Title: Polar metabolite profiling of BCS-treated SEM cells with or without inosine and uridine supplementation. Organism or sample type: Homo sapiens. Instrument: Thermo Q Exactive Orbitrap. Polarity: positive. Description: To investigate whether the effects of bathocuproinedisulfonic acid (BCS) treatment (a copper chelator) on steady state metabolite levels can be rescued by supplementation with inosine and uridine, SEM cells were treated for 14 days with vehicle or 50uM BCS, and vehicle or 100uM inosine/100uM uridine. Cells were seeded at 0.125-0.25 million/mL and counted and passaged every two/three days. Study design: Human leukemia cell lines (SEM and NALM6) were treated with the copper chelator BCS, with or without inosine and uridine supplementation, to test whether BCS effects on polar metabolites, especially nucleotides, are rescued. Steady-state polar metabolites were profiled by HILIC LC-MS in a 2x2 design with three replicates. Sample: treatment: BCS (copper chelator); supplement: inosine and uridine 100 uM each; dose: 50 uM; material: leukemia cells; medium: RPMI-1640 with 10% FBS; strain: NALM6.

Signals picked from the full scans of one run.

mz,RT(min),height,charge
237.081,14.02,7.8e4,-
214.099,14.02,7.4e4,-
180.074,14.02,5.8e4,-
117.074,14.02,5.4e4,-
175.131,14.04,3.0e5,-
710.507,14.04,1.8e5,-
185.119,14.04,1.5e5,-
131.101,14.04,9.9e4,-
391.052,14.04,5.9e4,-
179.090,14.06,1.6e5,-
175.096,14.06,1.3e5,-
447.198,14.06,7.5e4,-
305.268,14.06,5.3e4,-
253.096,14.08,1.8e5,-
177.126,14.08,1.6e5,-
138.105,14.08,1.5e5,-
175.184,14.08,1.5e5,-
112.112,14.08,1.2e5,-
241.065,14.08,7.7e4,-
130.142,14.08,6.7e4,-
387.210,14.08,6.4e4,-
279.101,14.08,5.0e4,-
184.124,14.10,7.6e5,-
207.109,14.10,1.5e5,-
617.822,14.10,1.3e5,-
295.068,14.10,1.0e5,-
169.086,14.10,5.1e4,-
714.643,14.12,1.6e5,-
185.134,14.12,1.3e5,-
75.075,14.12,1.1e5,-
993.706,14.12,9.8e4,-
710.220,14.14,3.9e5,-
400.305,14.14,5.2e4,-
70.065,14.18,6.9e5,-
570.457,14.18,6.5e4,-
229.091,14.18,5.8e4,-
341.003,14.18,5.7e4,-
180.065,14.18,5.1e4,-
154.086,14.18,5.1e4,-
118.090,14.20,6.9e4,-
161.096,14.20,6.8e4,-
539.993,14.20,5.9e4,-
175.060,14.22,2.1e5,-
175.137,14.22,6.8e4,-
119.085,14.24,2.0e5,-
175.184,14.24,9.6e4,-
252.163,14.26,9.2e4,-
993.306,14.26,8.8e4,-
712.007,14.26,8.2e4,-
175.112,14.30,7.3e5,-
714.892,14.30,6.4e4,-
175.112,14.32,6.8e5,-
120.102,14.32,4.9e4,-
189.135,14.36,5.6e5,1
526.104,14.36,8.3e4,-
760.582,14.40,6.1e4,-
119.085,14.46,2.0e5,-
621.066,14.48,1.1e5,-
706.367,14.48,5.6e4,-
621.819,14.50,6.8e4,-
709.647,14.52,1.3e5,-
118.079,14.60,1.6e5,-
714.725,14.60,5.4e4,-
157.080,14.66,2.0e5,-
118.090,14.66,8.3e4,-
710.650,14.70,6.4e4,-
706.081,14.76,6.5e4,-
621.067,14.78,8.5e4,-
711.934,14.80,6.2e4,-
618.197,14.88,5.4e4,-
160.076,14.90,2.2e5,-
827.753,14.96,5.3e4,-
430.000,15.04,4.7e5,1
434.956,15.04,2.2e5,1
450.930,15.04,1.8e5,-
712.075,15.06,5.1e4,-
456.938,15.10,1.2e5,-
160.060,15.18,5.0e4,-
238.089,15.22,5.5e4,-
310.310,15.24,5.3e4,-
993.705,15.26,6.4e4,-
827.754,15.28,5.5e4,-
119.085,15.30,2.1e5,-
618.198,15.40,6.6e4,-
706.224,15.42,5.4e4,-
993.505,15.44,6.0e4,-
621.067,15.44,5.9e4,-
174.113,15.46,5.5e4,-
233.077,15.48,6.8e4,-
283.078,15.50,6.5e4,-
396.915,15.52,5.8e4,-
254.211,15.52,5.3e4,-
134.056,15.54,1.3e5,-
116.045,15.56,1.2e5,-
800.000,15.56,5.8e4,-
152.057,15.58,5.4e4,-
798.997,15.62,1.6e5,-
230.027,15.62,4.9e4,-
183.102,15.64,5.5e4,-
119.082,15.66,6.1e4,-
147.076,15.76,3.2e5,-
166.071,15.76,1.3e5,-
418.961,15.76,9.5e4,-
258.110,15.76,7.3e4,-
269.211,15.80,5.1e4,-
250.988,15.82,5.8e4,-
706.081,15.86,5.4e4,-
617.822,15.88,7.2e4,-
617.947,15.94,8.7e4,-
256.263,16.02,5.3e4,-
552.101,16.08,5.1e4,-
120.065,16.10,5.3e5,-
162.087,16.14,6.2e4,-
119.085,16.20,1.9e5,-
176.103,16.22,3.1e5,-
180.175,16.24,5.1e4,-
219.057,16.24,4.9e4,-
261.120,16.26,7.1e4,-
621.067,16.30,1.0e5,-
232.093,16.32,1.1e5,-
618.198,16.34,8.3e4,-
617.822,16.34,6.7e4,2
104.071,16.36,4.8e5,-
244.023,16.38,5.0e4,-
164.103,16.42,4.0e5,-
138.076,16.42,7.7e4,-
145.061,16.48,6.6e4,-
621.693,16.54,7.9e4,-
421.000,16.54,5.3e4,-
375.937,16.58,8.6e4,-
180.894,16.61,7.4e4,-
311.944,16.63,5.5e4,-
119.085,16.65,2.0e5,-
224.979,16.65,6.6e4,-
163.071,16.67,7.0e5,1
274.994,16.69,6.0e4,-
351.937,16.77,9.4e4,-
378.900,16.79,5.1e4,-
119.086,16.83,2.1e5,-
400.887,16.99,4.9e4,-
